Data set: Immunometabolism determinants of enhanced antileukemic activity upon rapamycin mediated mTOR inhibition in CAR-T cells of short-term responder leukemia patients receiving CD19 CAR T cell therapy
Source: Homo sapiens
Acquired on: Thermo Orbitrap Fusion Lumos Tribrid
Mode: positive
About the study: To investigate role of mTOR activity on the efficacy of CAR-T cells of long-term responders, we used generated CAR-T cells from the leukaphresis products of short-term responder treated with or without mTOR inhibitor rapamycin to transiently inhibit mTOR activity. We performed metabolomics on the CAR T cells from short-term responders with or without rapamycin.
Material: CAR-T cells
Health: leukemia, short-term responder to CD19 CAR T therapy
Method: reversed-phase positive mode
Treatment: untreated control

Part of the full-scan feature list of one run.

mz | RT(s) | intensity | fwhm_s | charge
1221.344 | 950 | 5.1e5 | 5 | -
360.202 | 950 | 1.4e6 | 83 | -
432.296 | 950 | 1.1e6 | 66 | -
131.070 | 950 | 8.9e5 | 93 | -
853.233 | 950 | 8.9e5 | 5 | -
480.280 | 950 | 8.1e5 | 77 | -
279.159 | 950 | 7.4e5 | 6 | -
430.244 | 950 | 7.2e5 | 34 | -
311.222 | 950 | 6.5e5 | 17 | -
468.281 | 950 | 6.2e5 | 5 | -
111.044 | 950 | 5.2e5 | 9 | -
411.237 | 950 | 5.0e5 | 8 | -
515.246 | 950 | 5.0e5 | 4 | -
360.238 | 951 | 2.1e6 | 74 | -
393.373 | 951 | 1.6e6 | 6 | -
322.186 | 951 | 1.5e6 | 109 | -
422.275 | 951 | 1.5e6 | 56 | -
316.212 | 951 | 1.4e6 | 47 | -
358.222 | 951 | 1.4e6 | 53 | -
388.269 | 951 | 1.3e6 | 59 | -
500.431 | 951 | 1.3e6 | 39 | -
125.096 | 951 | 1.1e6 | 106 | -
482.296 | 951 | 1.1e6 | 52 | -
337.203 | 951 | 8.4e5 | 26 | -
209.154 | 951 | 7.4e5 | 31 | -
347.225 | 951 | 6.6e5 | 9 | -
169.122 | 951 | 6.2e5 | 22 | -
726.486 | 951 | 6.0e5 | 8 | -
288.217 | 951 | 6.0e5 | 6 | -
598.504 | 951 | 5.1e5 | 17 | -
490.265 | 951 | 5.1e5 | 7 | -
122.101 | 951 | 1.3e6 | 21 | -
433.367 | 951 | 7.3e5 | 6 | -
221.154 | 951 | 6.2e5 | 28 | -
437.256 | 951 | 5.8e5 | 5 | -
203.143 | 951 | 5.4e5 | 8 | -
463.415 | 952 | 5.9e5 | 7 | -
340.197 | 952 | 5.7e5 | 9 | -
416.228 | 952 | 5.6e5 | 6 | -
334.223 | 952 | 2.2e6 | 60 | 1
241.144 | 952 | 1.4e6 | 78 | -
290.197 | 952 | 1.0e6 | 56 | -
313.201 | 952 | 7.2e5 | 10 | -
194.118 | 952 | 6.8e5 | 18 | -
351.326 | 952 | 6.3e5 | 10 | -
400.269 | 952 | 5.6e5 | 11 | -
300.254 | 952 | 5.5e5 | 7 | -
407.352 | 952 | 5.2e5 | 3 | -
250.144 | 952 | 5.1e5 | 6 | -
455.265 | 952 | 4.8e5 | 4 | -
480.317 | 952 | 4.5e5 | 6 | -
392.264 | 953 | 2.2e6 | 61 | -
522.327 | 953 | 7.9e5 | 29 | -
488.322 | 953 | 7.3e5 | 13 | -
342.227 | 953 | 6.8e5 | 11 | -
200.237 | 953 | 6.3e5 | 13 | -
272.186 | 953 | 5.7e5 | 9 | -
276.144 | 953 | 4.9e5 | 9 | -
350.181 | 953 | 4.9e5 | 6 | -
532.312 | 953 | 4.9e5 | 9 | -
416.301 | 953 | 4.4e5 | 8 | -
388.255 | 953 | 4.3e5 | 3 | -
121.089 | 954 | 1.8e6 | 105 | -
180.102 | 954 | 5.7e5 | 32 | -
682.562 | 954 | 4.9e5 | 4 | -
405.267 | 954 | 7.2e5 | 25 | -
340.357 | 954 | 6.0e5 | 3 | -
372.274 | 954 | 5.6e5 | 6 | -
454.426 | 955 | 1.1e6 | 17 | -
304.212 | 955 | 1.1e6 | 50 | -
444.405 | 955 | 1.0e6 | 12 | -
391.357 | 955 | 9.1e5 | 20 | -
427.398 | 955 | 5.8e5 | 7 | -
348.238 | 956 | 1.8e6 | 64 | -
515.283 | 956 | 5.1e5 | 3 | -
952.300 | 957 | 9.3e5 | 8 | 1
453.394 | 957 | 9.1e5 | 7 | -
446.311 | 957 | 7.5e5 | 41 | -
427.194 | 957 | 6.5e5 | 10 | -
554.478 | 957 | 6.2e5 | 12 | -
1220.344 | 957 | 5.3e5 | 4 | -
177.091 | 957 | 4.5e5 | 5 | -
431.350 | 957 | 4.7e5 | 7 | -
928.266 | 958 | 2.0e6 | 15 | 1
705.194 | 958 | 2.0e6 | 5 | 1
278.160 | 958 | 1.2e6 | 69 | -
504.319 | 958 | 1.1e6 | 26 | -
406.280 | 958 | 9.3e5 | 50 | -
777.233 | 958 | 6.1e5 | 4 | -
416.228 | 958 | 5.6e5 | 8 | -
110.071 | 958 | 1.4e6 | 7 | -
299.062 | 958 | 6.0e5 | 4 | -
346.259 | 958 | 5.9e5 | 5 | -
477.467 | 958 | 5.7e5 | 5 | -
379.211 | 958 | 4.5e5 | 3 | -
536.307 | 958 | 4.2e5 | 3 | -
225.112 | 959 | 8.9e5 | 66 | -
219.138 | 959 | 8.3e5 | 87 | -
483.296 | 959 | 7.0e5 | 29 | -
449.399 | 959 | 6.4e5 | 16 | -
265.180 | 959 | 6.3e5 | 18 | -
386.290 | 959 | 5.6e5 | 11 | -
165.127 | 959 | 4.7e5 | 6 | -
122.101 | 959 | 1.3e6 | 13 | -
466.265 | 959 | 1.1e6 | 41 | -
429.089 | 959 | 7.8e5 | 11 | -
445.120 | 959 | 7.3e5 | 14 | -
475.377 | 959 | 6.6e5 | 4 | -
749.529 | 959 | 6.6e5 | 13 | -
497.236 | 959 | 6.3e5 | 9 | -
279.121 | 959 | 6.2e5 | 9 | -
740.523 | 959 | 6.2e5 | 13 | -
435.384 | 959 | 6.1e5 | 9 | -
395.168 | 959 | 6.1e5 | 5 | -
414.249 | 959 | 6.1e5 | 5 | -
524.307 | 959 | 5.6e5 | 6 | -
363.326 | 959 | 4.6e5 | 9 | -
350.217 | 960 | 2.1e6 | 58 | -
378.212 | 960 | 2.0e6 | 105 | -
267.159 | 960 | 2.0e6 | 134 | -
396.223 | 960 | 1.5e6 | 22 | -
330.228 | 960 | 1.4e6 | 59 | -
476.286 | 960 | 1.4e6 | 65 | -
122.101 | 960 | 1.4e6 | 14 | -
344.207 | 960 | 1.3e6 | 64 | -
408.223 | 960 | 1.2e6 | 113 | -
217.105 | 960 | 1.1e6 | 11 | -
256.154 | 960 | 9.5e5 | 110 | -
474.306 | 960 | 9.1e5 | 61 | -
510.291 | 960 | 8.9e5 | 31 | -
498.452 | 960 | 8.7e5 | 22 | -
402.285 | 960 | 7.6e5 | 18 | -
271.190 | 960 | 7.2e5 | 12 | -
374.290 | 960 | 6.9e5 | 3 | -
151.148 | 960 | 6.4e5 | 28 | -
225.149 | 960 | 6.3e5 | 8 | -
407.243 | 960 | 6.3e5 | 6 | -
192.102 | 960 | 6.2e5 | 34 | -
368.228 | 960 | 6.0e5 | 4 | -
284.186 | 960 | 5.8e5 | 11 | -
439.194 | 960 | 5.8e5 | 4 | -
504.281 | 960 | 5.7e5 | 8 | -
488.286 | 960 | 5.7e5 | 6 | -
465.285 | 960 | 5.6e5 | 12 | -
456.281 | 960 | 5.2e5 | 7 | -
318.228 | 961 | 1.1e6 | 47 | -
423.276 | 961 | 7.1e5 | 6 | -
363.220 | 961 | 6.9e5 | 17 | -
194.154 | 961 | 6.6e5 | 23 | -
420.223 | 961 | 5.8e5 | 16 | -
427.269 | 961 | 5.8e5 | 29 | -
445.241 | 961 | 5.8e5 | 12 | -
243.123 | 961 | 5.6e5 | 27 | -
437.255 | 961 | 5.6e5 | 5 | -
167.070 | 961 | 5.2e5 | 6 | -
536.343 | 961 | 5.1e5 | 9 | -
262.180 | 961 | 4.9e5 | 7 | -
470.260 | 961 | 4.8e5 | 5 | -
388.233 | 961 | 1.3e6 | 58 | -
336.238 | 961 | 1.2e6 | 24 | -
379.173 | 961 | 7.8e5 | 12 | -
511.252 | 961 | 6.2e5 | 6 | -
496.312 | 961 | 5.3e5 | 10 | -
778.231 | 961 | 5.3e5 | 5 | -
283.115 | 961 | 5.2e5 | 4 | -
452.286 | 961 | 5.2e5 | 13 | -
362.254 | 962 | 7.4e5 | 52 | -
179.143 | 962 | 6.5e5 | 27 | -
365.157 | 962 | 6.3e5 | 14 | -
151.087 | 962 | 1.1e6 | 103 | -
654.332 | 962 | 9.2e5 | 3 | -
319.195 | 962 | 7.9e5 | 53 | -
279.158 | 962 | 7.3e5 | 21 | -
384.347 | 962 | 6.2e5 | 6 | -
455.265 | 962 | 6.0e5 | 8 | -
338.342 | 962 | 6.0e5 | 6 | -
271.116 | 962 | 5.8e5 | 9 | -
137.132 | 962 | 4.5e5 | 4 | -
473.281 | 963 | 1.8e6 | 5 | 1
450.379 | 963 | 1.3e6 | 4 | -
123.093 | 963 | 6.4e5 | 9 | -
415.342 | 964 | 1.8e6 | 4 | -
158.154 | 964 | 6.4e5 | 6 | -
510.488 | 964 | 8.3e5 | 16 | -
358.259 | 964 | 6.1e5 | 9 | -
284.186 | 964 | 5.2e5 | 8 | -
366.249 | 965 | 1.1e6 | 61 | -
343.211 | 965 | 6.2e5 | 23 | -
393.189 | 965 | 4.6e5 | 5 | -
122.101 | 965 | 1.5e6 | 17 | -
335.222 | 965 | 6.5e5 | 5 | -
810.601 | 965 | 6.0e5 | 7 | -
161.132 | 965 | 6.0e5 | 6 | -
803.600 | 965 | 5.0e5 | 7 | -
316.249 | 965 | 4.2e5 | 3 | -
262.165 | 966 | 9.6e5 | 68 | -
332.243 | 966 | 9.1e5 | 72 | -
276.181 | 966 | 8.1e5 | 21 | -
283.190 | 966 | 6.6e5 | 25 | -
339.217 | 966 | 6.5e5 | 11 | -
272.186 | 966 | 6.3e5 | 10 | -
377.236 | 966 | 5.7e5 | 5 | -
203.220 | 966 | 5.1e5 | 14 | -
666.640 | 966 | 4.7e5 | 5 | -
288.181 | 967 | 1.6e6 | 102 | -
300.181 | 967 | 1.2e6 | 76 | -
286.165 | 967 | 9.8e5 | 40 | -
289.165 | 967 | 7.7e5 | 28 | -
518.333 | 967 | 7.3e5 | 36 | -
610.184 | 967 | 9.4e5 | 11 | 1
479.410 | 967 | 5.7e5 | 5 | -
485.236 | 967 | 5.2e5 | 6 | -
137.060 | 967 | 4.9e5 | 7 | -
300.254 | 967 | 4.8e5 | 9 | -
342.300 | 967 | 4.2e5 | 3 | -
471.105 | 968 | 9.9e5 | 4 | -
496.437 | 968 | 6.7e5 | 8 | -
191.107 | 968 | 5.6e5 | 17 | -
444.228 | 968 | 5.4e5 | 8 | -
229.144 | 968 | 5.1e5 | 4 | -
151.148 | 968 | 5.0e5 | 5 | -
542.478 | 968 | 9.4e5 | 17 | -
292.176 | 968 | 9.1e5 | 67 | -
161.096 | 968 | 6.8e5 | 42 | -
311.222 | 968 | 6.6e5 | 10 | -
808.581 | 968 | 6.2e5 | 3 | -
505.462 | 968 | 5.8e5 | 7 | -
407.243 | 968 | 5.3e5 | 12 | -
346.259 | 968 | 5.1e5 | 8 | -
559.471 | 968 | 5.0e5 | 5 | -
354.285 | 968 | 4.9e5 | 7 | -
351.142 | 968 | 4.8e5 | 4 | -
524.307 | 968 | 4.6e5 | 5 | -
421.368 | 969 | 1.4e6 | 14 | -
514.447 | 969 | 7.8e5 | 12 | -
347.225 | 969 | 6.0e5 | 8 | -
250.144 | 969 | 4.9e5 | 11 | -
437.435 | 969 | 1.1e6 | 8 | -
434.239 | 969 | 9.6e5 | 67 | -
257.138 | 969 | 9.0e5 | 91 | -
437.254 | 969 | 7.5e5 | 18 | -
474.270 | 969 | 6.7e5 | 16 | -
342.227 | 969 | 6.1e5 | 10 | -
379.211 | 969 | 6.0e5 | 4 | -
456.280 | 969 | 5.5e5 | 8 | -
520.312 | 970 | 6.2e5 | 14 | -
577.444 | 970 | 4.3e5 | 7 | -
405.373 | 971 | 1.7e6 | 7 | -
177.127 | 971 | 1.4e6 | 89 | -
330.191 | 971 | 1.1e6 | 73 | -
449.399 | 971 | 6.0e5 | 7 | -
455.264 | 971 | 5.3e5 | 5 | -
368.228 | 971 | 4.7e5 | 4 | -
239.128 | 971 | 1.3e6 | 82 | -
269.175 | 971 | 1.2e6 | 47 | -
445.366 | 971 | 1.0e6 | 12 | -
1001.284 | 971 | 5.2e5 | 9 | -
504.281 | 971 | 5.2e5 | 8 | -
167.070 | 971 | 4.8e5 | 7 | -
711.505 | 972 | 1.2e6 | 5 | 2
281.175 | 972 | 1.1e6 | 83 | -
344.243 | 972 | 9.9e5 | 72 | -
127.075 | 972 | 7.3e5 | 96 | -
337.201 | 972 | 7.0e5 | 6 | -
550.322 | 972 | 6.0e5 | 13 | -
444.259 | 972 | 6.0e5 | 4 | -
265.180 | 972 | 5.4e5 | 5 | -
271.190 | 972 | 5.3e5 | 6 | -
552.338 | 972 | 4.5e5 | 5 | -
689.493 | 973 | 1.5e6 | 7 | 2
223.169 | 973 | 8.3e5 | 41 | -
421.262 | 973 | 7.0e5 | 9 | -
279.232 | 973 | 6.9e5 | 7 | -
681.484 | 973 | 6.6e5 | 18 | -
197.154 | 973 | 6.5e5 | 11 | -
124.103 | 973 | 6.3e5 | 5 | -
416.228 | 973 | 5.1e5 | 5 | -
458.275 | 973 | 4.8e5 | 11 | -
150.091 | 973 | 2.0e6 | 107 | -
667.479 | 973 | 1.8e6 | 6 | 2
313.201 | 973 | 4.7e5 | 3 | -
554.478 | 974 | 8.5e5 | 11 | -
225.149 | 974 | 5.0e5 | 12 | -
582.509 | 974 | 4.6e5 | 5 | -
105.954 | 974 | 1.3e6 | 64 | -
122.091 | 974 | 9.2e5 | 12 | -
450.306 | 975 | 6.2e5 | 3 | -
200.237 | 975 | 4.1e5 | 5 | -
335.183 | 976 | 5.8e5 | 3 | -
219.138 | 976 | 5.8e5 | 6 | -
421.220 | 976 | 5.1e5 | 9 | -
482.405 | 977 | 4.8e5 | 5 | -
518.333 | 977 | 6.4e5 | 4 | -
147.117 | 977 | 6.3e5 | 5 | -
122.102 | 978 | 1.3e6 | 21 | -
463.415 | 978 | 7.4e5 | 39 | -
438.379 | 978 | 6.0e5 | 3 | -
467.301 | 978 | 5.6e5 | 5 | -
387.237 | 978 | 5.3e5 | 5 | -
545.257 | 978 | 5.2e5 | 5 | -
382.192 | 978 | 4.5e5 | 6 | -
615.336 | 979 | 7.6e5 | 4 | -
532.312 | 979 | 7.4e5 | 9 | -
451.231 | 979 | 7.0e5 | 6 | -
585.288 | 979 | 6.8e5 | 7 | -
504.317 | 979 | 6.1e5 | 8 | -
784.585 | 979 | 5.7e5 | 11 | -
561.449 | 979 | 5.5e5 | 4 | -
559.434 | 979 | 5.5e5 | 9 | -
462.237 | 979 | 4.8e5 | 7 | -
146.977 | 979 | 4.8e5 | 3 | -
529.262 | 979 | 1.2e6 | 37 | -
511.251 | 979 | 1.2e6 | 38 | -
555.314 | 979 | 9.0e5 | 20 | -
685.436 | 979 | 8.6e5 | 11 | -
381.298 | 979 | 8.5e5 | 3 | -
552.535 | 979 | 8.1e5 | 26 | -
439.270 | 979 | 5.9e5 | 5 | -
205.122 | 979 | 5.5e5 | 6 | -
416.352 | 980 | 7.9e5 | 4 | -
337.126 | 980 | 6.8e5 | 7 | -
255.159 | 981 | 1.4e6 | 102 | -
453.209 | 981 | 1.4e6 | 11 | -
513.387 | 981 | 1.4e6 | 7 | 2
489.230 | 981 | 1.2e6 | 34 | -
249.149 | 981 | 9.1e5 | 76 | -
519.277 | 981 | 7.8e5 | 18 | -
131.070 | 981 | 7.8e5 | 38 | -
366.212 | 981 | 7.5e5 | 26 | -
481.425 | 981 | 7.0e5 | 3 | -
487.215 | 981 | 6.6e5 | 4 | -
343.211 | 981 | 5.4e5 | 6 | -
357.152 | 981 | 1.5e6 | 7 | -
539.283 | 981 | 1.2e6 | 37 | -
351.141 | 981 | 8.6e5 | 9 | -
527.246 | 981 | 8.4e5 | 40 | -
419.189 | 981 | 7.9e5 | 19 | -
525.267 | 981 | 7.0e5 | 10 | -
469.204 | 981 | 6.4e5 | 10 | -
852.250 | 981 | 5.7e5 | 6 | -
629.314 | 981 | 4.5e5 | 5 | -
299.062 | 982 | 1.5e6 | 4 | -
491.374 | 982 | 1.2e6 | 6 | -
593.158 | 982 | 1.2e6 | 5 | -
612.169 | 982 | 1.1e6 | 5 | -
577.126 | 982 | 8.7e5 | 4 | -
297.082 | 982 | 7.6e5 | 5 | -
425.178 | 982 | 6.1e5 | 8 | -
543.278 | 982 | 6.1e5 | 8 | -
571.272 | 982 | 5.8e5 | 7 | -
361.184 | 982 | 5.7e5 | 4 | -
519.402 | 982 | 5.4e5 | 6 | -
381.152 | 982 | 5.3e5 | 5 | -
611.168 | 982 | 1.5e6 | 4 | -
410.239 | 982 | 1.3e6 | 69 | -
337.200 | 982 | 8.7e5 | 7 | -
308.026 | 982 | 8.4e5 | 7 | -
373.081 | 982 | 7.9e5 | 3 | -
311.222 | 982 | 6.4e5 | 11 | -
403.232 | 982 | 6.1e5 | 8 | -
398.187 | 982 | 5.5e5 | 5 | -
648.426 | 983 | 1.1e6 | 10 | -
386.254 | 983 | 8.8e5 | 4 | -
534.327 | 983 | 8.0e5 | 8 | -
547.509 | 983 | 7.6e5 | 11 | -
499.288 | 983 | 7.5e5 | 9 | -
631.330 | 983 | 6.8e5 | 4 | -
322.078 | 983 | 6.5e5 | 4 | -
483.220 | 983 | 6.4e5 | 11 | -
314.196 | 983 | 5.8e5 | 5 | -
181.086 | 984 | 7.5e5 | 4 | -
157.086 | 984 | 7.4e5 | 25 | -
276.181 | 984 | 5.8e5 | 4 | -
415.232 | 984 | 5.2e5 | 18 | -
521.529 | 984 | 8.6e5 | 5 | -
505.423 | 984 | 6.6e5 | 4 | -
339.289 | 984 | 6.3e5 | 4 | -
479.262 | 984 | 6.1e5 | 13 | -
808.580 | 984 | 5.7e5 | 4 | -
647.422 | 985 | 2.1e6 | 7 | -
778.230 | 985 | 8.8e5 | 13 | -
597.325 | 985 | 7.5e5 | 12 | -
527.283 | 985 | 6.5e5 | 12 | -
379.210 | 985 | 6.0e5 | 12 | -
277.179 | 985 | 5.0e5 | 5 | -
503.407 | 985 | 1.2e6 | 18 | -
339.216 | 985 | 7.1e5 | 14 | -
299.186 | 985 | 6.5e5 | 38 | -
239.149 | 985 | 6.1e5 | 11 | -
335.147 | 985 | 5.7e5 | 6 | -
493.242 | 985 | 5.0e5 | 8 | -
146.977 | 985 | 4.6e5 | 8 | -
108.081 | 985 | 4.3e5 | 11 | -
538.539 | 986 | 1.7e6 | 9 | -
479.482 | 986 | 1.1e6 | 11 | -
105.954 | 986 | 6.4e5 | 6 | -
191.107 | 986 | 5.5e5 | 4 | -
122.101 | 987 | 1.2e6 | 8 | -
496.509 | 987 | 7.4e5 | 5 | -
179.143 | 987 | 6.6e5 | 8 | -
